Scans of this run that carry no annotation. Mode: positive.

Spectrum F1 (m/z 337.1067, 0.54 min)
125.0747 | 5; 207.0117 | 6
211.9841 | 5; 216.0868 | 6
222.0505 | 5; 237.1078 | 5
248.9153 | 6; 292.0656 | 5
335.1874 | 6; 337.1060 | 100

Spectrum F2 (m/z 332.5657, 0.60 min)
86.0980 | 8; 123.0572 | 28
136.0619 | 16; 140.0688 | 10
149.0305 | 8; 149.0613 | 100
150.0646 | 7; 151.0958 | 8
211.0645 | 8; 221.0635 | 9

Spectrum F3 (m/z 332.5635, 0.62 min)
86.1051 | 8; 97.0150 | 8
123.0563 | 29; 126.0907 | 7
127.9761 | 7; 136.0632 | 27
140.0690 | 10; 149.0592 | 100
165.0358 | 7; 268.8931 | 8

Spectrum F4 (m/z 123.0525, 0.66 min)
95.0494 | 100

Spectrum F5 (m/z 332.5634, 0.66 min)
84.0777 | 9; 90.0550 | 8
105.0337 | 11; 123.0540 | 49
136.0618 | 47; 149.0608 | 100
150.0651 | 20; 187.1578 | 8
203.1071 | 8; 215.1424 | 11

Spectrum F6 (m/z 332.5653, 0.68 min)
78.0328 | 9; 97.0287 | 16
123.0553 | 47; 136.0644 | 19
149.0585 | 100; 150.0658 | 12
151.0689 | 8; 151.0961 | 9
196.1370 | 11; 211.0959 | 11

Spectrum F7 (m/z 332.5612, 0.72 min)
97.0287 | 11; 105.0317 | 12
123.0551 | 30; 124.0649 | 12
136.0630 | 32; 137.0608 | 9
149.0607 | 100; 150.0624 | 10
263.1695 | 11; 316.3846 | 9

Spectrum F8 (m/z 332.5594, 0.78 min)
84.9112 | 8; 123.0559 | 40
136.0632 | 32; 149.0599 | 100
192.1010 | 6; 195.0650 | 6
242.9811 | 7; 255.9882 | 11
310.9672 | 6; 315.1293 | 7

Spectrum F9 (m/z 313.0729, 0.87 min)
81.0355 | 6; 105.0337 | 15
115.9956 | 6; 149.0608 | 100
191.1274 | 6; 247.0125 | 6
251.0990 | 7; 272.9856 | 8
280.9513 | 7; 285.9649 | 11

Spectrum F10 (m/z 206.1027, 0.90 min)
118.0624 | 5; 127.0412 | 4
132.0814 | 11; 144.0827 | 17
146.0613 | 46; 159.0932 | 6
163.0634 | 3; 170.0621 | 4
188.0714 | 100; 189.0723 | 11

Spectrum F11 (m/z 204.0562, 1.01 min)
115.0547 | 3; 118.0638 | 4
132.0813 | 4; 143.0698 | 6
144.0817 | 11; 146.0602 | 27
159.0926 | 7; 170.0594 | 3
188.0721 | 100; 189.0737 | 7

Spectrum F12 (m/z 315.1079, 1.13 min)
99.0435 | 4; 105.0340 | 17
149.0607 | 100; 150.0648 | 20
215.0527 | 5; 246.0228 | 4
257.0462 | 4; 275.8980 | 3
281.9782 | 4; 292.9019 | 4

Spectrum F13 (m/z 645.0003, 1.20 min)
236.0552 | 60; 274.9612 | 70
385.3181 | 88; 392.9450 | 65
414.8713 | 60; 468.8730 | 70
469.1160 | 73; 485.8347 | 100
496.9903 | 85; 505.1778 | 80

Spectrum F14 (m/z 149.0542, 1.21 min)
84.9568 | 45; 95.0471 | 55
97.0089 | 38; 102.0525 | 47
105.0343 | 100; 105.9771 | 37
106.0396 | 45; 122.0226 | 49
130.0042 | 41; 130.1118 | 46

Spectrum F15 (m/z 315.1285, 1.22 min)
105.0334 | 40; 149.0589 | 100
150.0641 | 42; 202.0796 | 6
206.9895 | 7; 224.0397 | 10
262.9358 | 6; 263.9257 | 7
281.2545 | 7; 313.1802 | 7

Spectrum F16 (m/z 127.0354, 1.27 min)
84.9591 | 12; 86.9644 | 4
98.9888 | 3; 99.0861 | 6
102.9728 | 3; 108.0425 | 4
109.9661 | 3; 120.9817 | 4
121.0511 | 4; 127.0393 | 100

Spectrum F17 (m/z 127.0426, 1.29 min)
82.0636 | 4; 84.9589 | 24
102.9756 | 9; 105.0161 | 3
108.0460 | 8; 116.9856 | 4
120.9809 | 4; 127.0393 | 100

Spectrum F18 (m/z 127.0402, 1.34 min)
84.0418 | 6; 84.9597 | 16
99.0445 | 8; 100.0198 | 5
100.0741 | 6; 102.9383 | 5
102.9696 | 9; 109.0298 | 7
120.9768 | 5; 127.0397 | 100

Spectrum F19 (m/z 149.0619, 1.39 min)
88.0745 | 7; 99.0450 | 7
100.0227 | 7; 105.0325 | 7
107.0523 | 7; 124.0366 | 9
130.0869 | 12; 138.0339 | 8
141.0539 | 6; 149.0596 | 100

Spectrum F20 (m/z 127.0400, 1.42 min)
84.9607 | 13; 102.9688 | 5
103.9738 | 5; 109.0283 | 7
127.0401 | 100

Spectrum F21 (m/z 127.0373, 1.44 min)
84.9574 | 19; 86.9539 | 4
102.9722 | 15; 109.1013 | 5
127.0400 | 100

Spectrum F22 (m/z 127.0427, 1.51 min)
83.0891 | 47; 84.9602 | 100
102.9697 | 48; 108.0450 | 18
120.9817 | 22

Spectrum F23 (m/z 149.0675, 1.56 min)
84.9603 | 43; 104.0101 | 46
105.0311 | 100; 107.0488 | 29
130.0721 | 29; 131.0554 | 32
133.0679 | 26; 145.9778 | 32
146.9255 | 42

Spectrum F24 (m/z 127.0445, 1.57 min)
81.0349 | 64; 82.0645 | 48
83.0854 | 34; 84.9476 | 42
84.9599 | 88; 102.9690 | 58
108.0413 | 36; 109.0310 | 100
115.9420 | 40; 116.9707 | 36

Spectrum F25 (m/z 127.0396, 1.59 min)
84.9589 | 26; 108.0421 | 9
113.0246 | 5; 127.0402 | 100

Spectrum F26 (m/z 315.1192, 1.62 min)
97.9930 | 4; 105.0324 | 12
149.0600 | 100; 150.0620 | 17
173.1297 | 5; 192.9124 | 4
193.0857 | 5; 228.9959 | 5
250.1034 | 5; 296.2294 | 5

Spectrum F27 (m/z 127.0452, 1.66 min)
84.9643 | 100; 99.0805 | 30
102.9668 | 42

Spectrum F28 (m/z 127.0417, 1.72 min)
84.9586 | 20; 102.9683 | 4
103.0329 | 5; 108.0417 | 4
120.9848 | 4; 127.0404 | 100

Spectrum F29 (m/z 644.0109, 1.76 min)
354.1598 | 9; 404.1716 | 12
413.2817 | 11; 420.9130 | 10
485.1253 | 8; 538.0402 | 8
540.9841 | 10; 616.0447 | 15
642.4333 | 10; 644.0078 | 100

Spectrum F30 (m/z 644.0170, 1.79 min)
126.0249 | 9; 184.9502 | 9
281.0489 | 8; 451.9058 | 9
482.8725 | 8; 514.0547 | 11
521.4847 | 8; 573.0735 | 8
599.9385 | 10; 644.0153 | 100

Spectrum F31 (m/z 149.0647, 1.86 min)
80.9932 | 34; 88.9587 | 46
99.0451 | 40; 105.0300 | 100
106.0388 | 37; 121.0405 | 33
129.0278 | 61; 131.9869 | 39
133.0314 | 44; 146.0305 | 34

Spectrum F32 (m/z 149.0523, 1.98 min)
90.9032 | 50; 98.9545 | 65
102.0159 | 100; 104.0099 | 62
105.0322 | 67; 119.0023 | 55
121.0765 | 75; 130.0853 | 57
136.9978 | 75; 137.1351 | 47

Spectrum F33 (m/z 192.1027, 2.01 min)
134.0565 | 8; 135.0488 | 11
145.0935 | 7; 148.0652 | 8
150.0965 | 7; 152.0115 | 8
161.0329 | 8; 184.0120 | 7
189.0083 | 7; 192.1038 | 100

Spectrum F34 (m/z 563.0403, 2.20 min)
156.0141 | 6; 221.2380 | 7
271.0312 | 13; 291.1169 | 7
293.0151 | 100; 294.0159 | 10
311.0285 | 8; 370.8444 | 7
457.0342 | 7; 497.3616 | 7

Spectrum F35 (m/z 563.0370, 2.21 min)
208.0486 | 7; 271.0361 | 20
293.0151 | 100; 294.0182 | 15
295.0081 | 9; 295.1182 | 9
296.1278 | 6; 326.9977 | 6
345.0151 | 6; 363.0126 | 15

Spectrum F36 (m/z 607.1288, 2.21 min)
240.0027 | 11; 315.9937 | 8
326.9977 | 15; 336.9373 | 12
337.1074 | 100; 338.1096 | 10
345.0001 | 21; 456.1931 | 15
465.4890 | 9; 467.4052 | 8

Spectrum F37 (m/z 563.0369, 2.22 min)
140.0734 | 11; 262.9397 | 11
271.0379 | 18; 293.0162 | 100
294.0117 | 14; 295.0117 | 15
312.0210 | 11; 337.1112 | 11
427.9303 | 12; 556.1948 | 12

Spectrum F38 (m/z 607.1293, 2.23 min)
169.1365 | 11; 271.0350 | 12
333.8787 | 10; 336.1244 | 9
337.1063 | 100; 338.1024 | 8
338.1629 | 8; 467.0630 | 8
550.3859 | 9; 561.9325 | 8

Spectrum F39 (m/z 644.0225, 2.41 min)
173.1255 | 9; 265.1013 | 8
366.9950 | 9; 448.2201 | 10
527.1287 | 10; 570.9445 | 10
632.7977 | 11; 640.9985 | 9
642.3087 | 12; 644.0132 | 100

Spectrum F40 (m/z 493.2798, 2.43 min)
115.0578 | 26; 119.0469 | 25
155.1198 | 30; 167.1172 | 30
180.0907 | 28; 212.1937 | 27
251.0766 | 30; 265.0872 | 100
400.1432 | 26; 466.2628 | 27

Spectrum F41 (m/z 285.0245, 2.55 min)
92.0471 | 8; 108.0417 | 12
151.0934 | 4; 155.9808 | 5
156.0126 | 100; 158.0120 | 4
229.0222 | 5; 252.1237 | 5
281.1306 | 4; 285.0207 | 50

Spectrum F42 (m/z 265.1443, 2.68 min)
81.0670 | 9; 111.0433 | 11
133.0675 | 13; 144.0478 | 7
159.1180 | 11; 172.9508 | 9
177.1308 | 10; 193.0847 | 12
244.1152 | 9; 265.1449 | 100

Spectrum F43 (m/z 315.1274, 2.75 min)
105.0351 | 11; 140.9980 | 5
149.0614 | 100; 150.0651 | 12
225.0704 | 6; 228.9067 | 5
248.8705 | 5; 288.9973 | 5
307.1465 | 5; 311.9629 | 5

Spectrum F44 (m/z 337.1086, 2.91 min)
105.0325 | 2; 164.0717 | 11
182.0827 | 11; 190.8825 | 3
238.8581 | 2; 242.9884 | 2
254.9048 | 2; 257.9906 | 2
292.1636 | 2; 337.1064 | 100

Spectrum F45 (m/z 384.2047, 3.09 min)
90.9780 | 9; 123.0458 | 10
201.1192 | 10; 215.1319 | 9
222.1328 | 8; 260.1274 | 100
261.1351 | 36; 283.2168 | 10
334.1019 | 9; 384.2094 | 46

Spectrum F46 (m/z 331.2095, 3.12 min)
77.0373 | 8; 105.0329 | 8
139.9595 | 6; 149.0612 | 56
247.2430 | 8; 264.0650 | 10
313.1048 | 8; 329.1421 | 8
329.1952 | 9; 331.2134 | 100

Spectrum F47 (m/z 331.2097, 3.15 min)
136.0622 | 2; 149.0608 | 18
163.9430 | 2; 164.0980 | 2
181.0832 | 2; 257.9731 | 3
275.0073 | 2; 297.1159 | 2
329.1954 | 10; 331.2095 | 100

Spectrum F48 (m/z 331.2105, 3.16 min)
136.0787 | 3; 149.0596 | 15
150.0663 | 3; 163.1414 | 3
236.0466 | 2; 246.0144 | 2
277.0836 | 2; 329.0302 | 3
329.1926 | 20; 331.2099 | 100

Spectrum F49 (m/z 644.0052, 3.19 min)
176.0237 | 12; 353.0336 | 10
381.1115 | 11; 404.1034 | 11
449.0217 | 10; 475.9427 | 10
546.2658 | 12; 641.3851 | 10
642.3376 | 13; 644.0109 | 100

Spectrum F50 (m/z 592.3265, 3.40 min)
176.1159 | 4; 211.1272 | 10
225.1382 | 11; 343.1054 | 4
343.1671 | 100; 344.1693 | 28
345.1724 | 5; 466.2358 | 9
467.2444 | 9; 592.3301 | 20

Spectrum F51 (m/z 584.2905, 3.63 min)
255.0046 | 10; 304.1569 | 9
343.1002 | 10; 343.1656 | 100
353.1815 | 29; 356.1738 | 11
426.2979 | 11; 443.0573 | 10
524.2672 | 17; 584.2907 | 53

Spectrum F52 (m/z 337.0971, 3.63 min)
126.0918 | 49; 161.1317 | 48
162.9228 | 27; 262.0432 | 32
315.1348 | 66; 324.0387 | 31
324.1145 | 39; 324.1451 | 100
325.1461 | 28; 335.2216 | 39

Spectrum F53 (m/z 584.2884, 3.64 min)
164.0738 | 8; 180.1030 | 11
211.1240 | 8; 269.1311 | 9
343.1665 | 100; 353.1178 | 7
353.1818 | 17; 464.2204 | 11
525.2664 | 9; 584.2886 | 30

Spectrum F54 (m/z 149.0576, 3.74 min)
110.0653 | 8; 130.0165 | 7
130.0856 | 7; 130.9724 | 6
131.0902 | 9; 135.0503 | 8
136.0250 | 7; 137.0532 | 7
146.9848 | 8; 149.0605 | 100

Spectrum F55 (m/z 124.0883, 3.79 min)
82.0580 | 6; 83.0582 | 5
124.0871 | 100

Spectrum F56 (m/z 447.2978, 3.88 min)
122.0894 | 62; 143.1046 | 60
228.0856 | 60; 245.0238 | 82
267.1257 | 76; 273.2157 | 66
299.6943 | 64; 402.0082 | 72
430.3376 | 100; 431.3122 | 66

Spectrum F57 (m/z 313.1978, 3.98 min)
105.0337 | 9; 149.0596 | 100
180.9398 | 10; 194.1241 | 11
248.1162 | 9; 251.1392 | 9
288.1228 | 13; 296.2590 | 11
297.1345 | 9; 313.2009 | 82

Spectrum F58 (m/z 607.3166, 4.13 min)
148.0765 | 35; 166.0859 | 100
167.0923 | 17; 180.1032 | 28
291.1761 | 52; 303.1732 | 40
305.1535 | 18; 541.1227 | 19
605.2756 | 19; 607.3201 | 84

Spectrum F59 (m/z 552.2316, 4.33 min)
395.2294 | 35; 413.2376 | 62
414.2423 | 16; 431.2402 | 23
432.2451 | 13; 493.1967 | 26
494.2074 | 18; 511.2038 | 22
529.2112 | 100; 530.2143 | 36

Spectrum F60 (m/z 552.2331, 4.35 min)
395.2263 | 23; 396.2307 | 10
413.2394 | 53; 431.2504 | 27
432.2544 | 11; 493.2037 | 24
511.2042 | 31; 529.2150 | 100
530.2220 | 38; 531.2247 | 9

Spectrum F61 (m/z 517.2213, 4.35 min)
142.9389 | 100; 217.1373 | 10
235.0643 | 10; 253.8536 | 11
337.1115 | 10; 356.8731 | 10
357.2825 | 10; 374.7703 | 9
444.0365 | 10; 517.2200 | 35

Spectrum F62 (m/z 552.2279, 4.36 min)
395.2301 | 25; 413.2366 | 51
414.2407 | 13; 431.2327 | 13
493.1945 | 27; 511.2033 | 34
512.2037 | 14; 529.2150 | 100
530.2170 | 22; 531.2219 | 11

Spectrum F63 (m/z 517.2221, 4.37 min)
132.9888 | 8; 140.0674 | 10
142.9402 | 100; 146.0647 | 10
166.0937 | 12; 172.1172 | 10
201.1670 | 10; 215.1613 | 10
226.1072 | 9; 378.1844 | 9

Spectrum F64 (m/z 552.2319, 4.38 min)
395.2283 | 44; 413.2365 | 99
414.2385 | 29; 431.2512 | 49
493.1945 | 41; 494.1941 | 15
511.2069 | 41; 512.2097 | 14
529.2188 | 100; 530.2161 | 41

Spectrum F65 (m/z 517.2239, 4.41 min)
135.1184 | 6; 142.9390 | 100
195.1387 | 6; 267.0436 | 6
307.0941 | 7; 324.9508 | 8
427.0836 | 6; 431.7255 | 9
503.1622 | 8; 515.2277 | 6

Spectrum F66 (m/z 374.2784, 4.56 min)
159.1202 | 6; 213.1631 | 6
239.1820 | 11; 245.1544 | 8
254.2047 | 6; 273.1870 | 5
337.2524 | 6; 355.2649 | 100
356.2694 | 24; 374.2792 | 9

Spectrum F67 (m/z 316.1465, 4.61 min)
85.0295 | 10; 105.0358 | 41
106.0378 | 10; 141.9962 | 10
149.0593 | 100; 180.1020 | 13
183.1005 | 12; 195.0346 | 11
228.1568 | 11; 293.6908 | 11

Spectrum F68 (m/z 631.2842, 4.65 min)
240.0570 | 22; 255.1207 | 19
347.1324 | 54; 348.1356 | 22
359.1188 | 20; 365.1406 | 58
366.1443 | 24; 400.1407 | 20
629.2589 | 55; 631.2867 | 100

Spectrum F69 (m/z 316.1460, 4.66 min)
105.0354 | 11; 124.0758 | 16
149.0595 | 100; 180.1032 | 71
181.1061 | 24; 222.0477 | 13
240.0566 | 35; 258.0646 | 10
301.1555 | 14; 303.1764 | 35

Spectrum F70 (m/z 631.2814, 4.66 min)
180.1044 | 22; 236.0606 | 16
329.1183 | 17; 345.1491 | 17
347.1251 | 44; 348.1295 | 26
365.1192 | 15; 365.1407 | 18
366.1388 | 23; 631.2776 | 100

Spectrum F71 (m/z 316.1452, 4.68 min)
124.0764 | 14; 149.0608 | 91
180.1022 | 100; 181.0886 | 11
204.0292 | 11; 222.0403 | 12
240.0579 | 32; 258.0637 | 15
303.1699 | 25; 304.1780 | 13

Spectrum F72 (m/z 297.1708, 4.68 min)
126.0934 | 75; 127.0946 | 25
131.0733 | 23; 154.0748 | 35
166.0885 | 94; 167.0885 | 19
180.1014 | 100; 181.1056 | 25
222.1518 | 19; 235.1338 | 36

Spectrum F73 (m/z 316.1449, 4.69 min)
105.0351 | 17; 124.0776 | 11
149.0606 | 100; 150.0671 | 16
151.0655 | 11; 180.1030 | 70
204.0345 | 14; 240.0561 | 21
258.0630 | 9; 303.1728 | 26

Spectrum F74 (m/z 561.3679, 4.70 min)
205.0190 | 10; 301.1606 | 14
312.3567 | 10; 459.0573 | 10
499.2647 | 11; 500.2769 | 12
501.2838 | 13; 547.3666 | 10
558.3063 | 10; 561.3604 | 100

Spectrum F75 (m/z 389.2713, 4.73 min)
157.1004 | 18; 159.1181 | 13
212.9134 | 10; 341.1879 | 10
353.2526 | 16; 355.0361 | 14
356.2680 | 10; 373.2772 | 14
386.2207 | 12; 389.2720 | 100

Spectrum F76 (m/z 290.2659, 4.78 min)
117.9918 | 74; 118.0885 | 71
163.0661 | 61; 221.0489 | 74
237.0916 | 68; 241.2395 | 61
242.2527 | 71; 255.0872 | 66
261.0581 | 100; 268.1370 | 71

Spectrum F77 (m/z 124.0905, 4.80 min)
84.0471 | 5; 97.0614 | 5
124.0867 | 100

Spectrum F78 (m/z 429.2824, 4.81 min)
141.0228 | 12; 193.1447 | 9
218.1996 | 9; 249.1283 | 14
307.1395 | 10; 318.9345 | 11
367.0951 | 12; 393.2724 | 10
412.1952 | 10; 429.2837 | 100

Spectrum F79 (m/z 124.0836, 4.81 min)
83.0623 | 100

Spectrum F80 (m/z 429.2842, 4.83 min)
133.0644 | 10; 177.1614 | 9
219.0228 | 10; 279.9360 | 10
357.0557 | 10; 381.0286 | 12
383.6547 | 13; 395.0143 | 10
413.3049 | 19; 429.2801 | 100

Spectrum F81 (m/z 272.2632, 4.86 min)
165.0237 | 9; 174.9719 | 9
191.0285 | 8; 206.0355 | 8
229.1630 | 11; 232.7875 | 9
236.2339 | 8; 246.0182 | 8
254.2533 | 100; 270.2791 | 20

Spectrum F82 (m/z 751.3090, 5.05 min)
224.1387 | 6; 370.0738 | 5
437.1984 | 100; 438.2020 | 22
439.2071 | 10; 474.1699 | 5
535.2426 | 5; 561.5760 | 5
573.8212 | 5; 673.7723 | 5

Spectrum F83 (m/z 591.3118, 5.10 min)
124.0786 | 9; 180.1030 | 20
225.1407 | 11; 226.0953 | 10
303.1707 | 46; 304.1669 | 13
343.1655 | 100; 344.1732 | 36
466.2203 | 13; 589.2915 | 21

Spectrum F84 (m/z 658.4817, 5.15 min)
115.0733 | 16; 117.0911 | 100
175.1333 | 40; 233.1723 | 27
349.2097 | 12; 349.2627 | 22
409.3112 | 11; 423.9791 | 11
491.0987 | 13; 550.0330 | 12

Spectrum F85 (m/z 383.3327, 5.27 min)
109.1011 | 18; 113.0938 | 11
127.1126 | 19; 147.1136 | 10
163.1479 | 15; 175.1508 | 12
201.1648 | 9; 255.2170 | 10
365.3263 | 15; 383.3353 | 100

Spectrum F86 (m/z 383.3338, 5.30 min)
119.0889 | 7; 139.0782 | 6
147.1216 | 12; 163.1518 | 9
203.2037 | 6; 255.2074 | 10
285.1369 | 6; 381.1373 | 8
381.2365 | 8; 383.3341 | 100

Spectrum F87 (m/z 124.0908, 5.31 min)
97.1022 | 100

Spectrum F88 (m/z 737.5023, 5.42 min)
179.0015 | 1; 184.0761 | 2
409.3355 | 2; 576.3285 | 1
640.2128 | 1; 644.9761 | 1
734.5604 | 1; 735.4050 | 1
735.4970 | 2; 737.5036 | 100

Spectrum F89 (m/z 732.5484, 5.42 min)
117.0923 | 46; 175.1367 | 19
226.0977 | 24; 233.1811 | 32
269.1143 | 19; 280.9027 | 23
632.5862 | 21; 686.3367 | 22
715.4360 | 33; 732.5561 | 100

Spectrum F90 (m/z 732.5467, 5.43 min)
97.0656 | 17; 117.0962 | 17
175.1366 | 34; 234.1763 | 16
378.8973 | 17; 399.1010 | 20
547.0953 | 15; 715.5084 | 28
727.5090 | 17; 732.5417 | 100

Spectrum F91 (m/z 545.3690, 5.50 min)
162.1151 | 11; 163.1159 | 20
208.9483 | 7; 217.1048 | 9
273.9134 | 7; 483.2031 | 8
484.0685 | 8; 503.3279 | 8
528.3302 | 9; 545.3640 | 100

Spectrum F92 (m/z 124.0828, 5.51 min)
93.0764 | 6; 124.0861 | 100

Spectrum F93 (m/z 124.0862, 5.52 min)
83.1168 | 5; 124.0874 | 100

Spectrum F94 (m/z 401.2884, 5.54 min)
97.9920 | 6; 133.0617 | 5
146.0312 | 5; 204.1874 | 7
220.0545 | 5; 232.1879 | 7
381.1271 | 6; 398.2764 | 6
399.3056 | 6; 401.2882 | 100

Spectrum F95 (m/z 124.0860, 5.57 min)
107.0607 | 5; 124.0876 | 100

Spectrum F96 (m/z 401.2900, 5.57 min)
197.0187 | 9; 204.1625 | 9
219.2099 | 8; 226.8734 | 7
341.0562 | 8; 341.2219 | 8
378.2144 | 8; 383.2890 | 9
399.3119 | 16; 401.2886 | 100

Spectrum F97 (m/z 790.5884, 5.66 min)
117.0931 | 100; 127.0196 | 55
168.0380 | 53; 173.1198 | 52
233.1711 | 97; 318.9254 | 48
407.3035 | 69; 515.2571 | 48
598.0235 | 73; 790.5815 | 73

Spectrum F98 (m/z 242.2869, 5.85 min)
97.9911 | 8; 115.9747 | 8
157.0297 | 7; 159.0808 | 7
177.0221 | 7; 179.0030 | 8
201.1250 | 11; 204.1256 | 10
227.0374 | 10; 242.2862 | 100

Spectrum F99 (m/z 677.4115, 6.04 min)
242.2721 | 9; 337.1023 | 8
365.1144 | 8; 476.7948 | 12
490.1237 | 9; 538.5255 | 9
574.3707 | 10; 631.3992 | 14
638.1884 | 8; 677.4114 | 100

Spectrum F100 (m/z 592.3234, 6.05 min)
180.1040 | 21; 299.1404 | 19
301.1580 | 100; 302.1606 | 17
303.1745 | 41; 343.1361 | 16
343.1711 | 28; 466.2347 | 16
467.2429 | 9; 592.3272 | 13

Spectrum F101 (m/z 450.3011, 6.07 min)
124.0182 | 18; 216.0616 | 12
278.2819 | 19; 282.2812 | 26
313.2110 | 12; 313.2765 | 100
376.2584 | 16; 393.2320 | 11
432.2975 | 11; 436.2847 | 13

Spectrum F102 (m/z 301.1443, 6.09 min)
131.0883 | 12; 189.0201 | 10
220.9355 | 9; 226.2369 | 11
252.0410 | 13; 254.1863 | 9
282.2729 | 11; 299.1624 | 10
299.1932 | 11; 301.1403 | 100

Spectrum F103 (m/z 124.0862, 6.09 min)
123.0493 | 6; 123.0783 | 2
123.0944 | 12; 124.0383 | 2
124.0867 | 100

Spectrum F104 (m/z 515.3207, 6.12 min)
104.1088 | 14; 133.0082 | 5
175.0987 | 5; 194.9924 | 5
279.1877 | 6; 318.1614 | 5
327.2870 | 5; 418.7469 | 4
459.2556 | 37; 515.3214 | 100

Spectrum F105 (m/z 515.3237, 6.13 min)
104.1104 | 9; 162.1100 | 2
325.1337 | 3; 341.3102 | 4
364.1761 | 2; 459.2538 | 20
460.2660 | 3; 495.3401 | 3
497.3093 | 2; 515.3225 | 100

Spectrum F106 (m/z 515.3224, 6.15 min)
104.1077 | 23; 135.1033 | 5
146.9795 | 13; 205.2183 | 7
341.3151 | 6; 431.6566 | 7
459.2490 | 55; 460.2451 | 12
480.3771 | 6; 515.3268 | 100

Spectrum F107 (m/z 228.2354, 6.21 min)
89.0765 | 6; 104.0149 | 7
146.0122 | 6; 159.0070 | 8
175.0491 | 13; 181.0445 | 8
187.0067 | 9; 200.1270 | 7
213.1232 | 9; 228.2370 | 100

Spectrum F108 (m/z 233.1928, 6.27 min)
84.0743 | 5; 89.1233 | 7
130.0396 | 7; 171.0281 | 9
180.1595 | 9; 184.1558 | 8
189.1300 | 6; 199.1520 | 5
217.1645 | 18; 233.1921 | 100

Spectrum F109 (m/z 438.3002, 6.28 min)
155.0132 | 9; 198.0517 | 11
215.1420 | 8; 266.2871 | 59
267.2910 | 14; 284.2973 | 16
299.2647 | 9; 420.3033 | 12
421.3015 | 14; 438.3023 | 100

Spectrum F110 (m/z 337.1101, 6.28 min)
125.0485 | 3; 134.1223 | 3
156.1109 | 3; 159.0943 | 3
162.1102 | 2; 197.0804 | 3
252.9528 | 2; 253.1960 | 2
334.3651 | 3; 337.1086 | 100

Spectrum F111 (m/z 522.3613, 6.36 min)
104.1087 | 37; 184.0739 | 87
185.0817 | 8; 293.2148 | 8
341.3115 | 7; 421.2744 | 6
504.3565 | 6; 509.4262 | 8
519.3307 | 17; 522.3564 | 100

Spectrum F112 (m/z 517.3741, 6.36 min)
86.0979 | 6; 104.0756 | 5
104.1091 | 9; 124.9999 | 6
136.8932 | 5; 146.9815 | 8
184.0736 | 12; 315.1756 | 6
459.2583 | 13; 517.3728 | 100

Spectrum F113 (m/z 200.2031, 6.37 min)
83.0819 | 5; 84.0794 | 12
97.0854 | 11; 97.0983 | 8
126.1292 | 7; 133.9840 | 7
159.9477 | 8; 181.1149 | 9
184.0639 | 7; 200.2023 | 100

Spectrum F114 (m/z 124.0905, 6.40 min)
83.0613 | 5; 84.0439 | 2
84.0644 | 3; 124.0880 | 100

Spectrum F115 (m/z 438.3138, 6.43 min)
112.1195 | 21; 115.1109 | 13
144.0933 | 12; 235.1193 | 13
239.1543 | 23; 266.2896 | 100
267.2870 | 15; 284.2952 | 22
303.1908 | 12; 309.6804 | 16

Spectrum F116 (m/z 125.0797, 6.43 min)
83.0492 | 9; 84.0455 | 10
84.9548 | 13; 109.0738 | 7
110.0689 | 12; 125.0761 | 100

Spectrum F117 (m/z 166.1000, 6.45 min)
84.9567 | 10; 98.0204 | 8
122.0903 | 6; 124.0895 | 100
125.0912 | 10; 138.0582 | 9
143.9955 | 20; 166.1003 | 96

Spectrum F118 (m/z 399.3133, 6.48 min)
191.1778 | 11; 212.0842 | 9
237.1584 | 18; 262.9292 | 15
295.2089 | 9; 299.2576 | 13
348.1776 | 10; 359.2054 | 16
397.2149 | 9; 399.3128 | 100

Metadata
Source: Homo sapiens
MS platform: impact
Extract: ethanol-water (9:1)
Time: day 24
Clinical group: healthy
Material: feces
Method: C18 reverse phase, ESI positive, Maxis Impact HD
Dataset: Malawi Legume Study
Tags: Stool, metabolomics
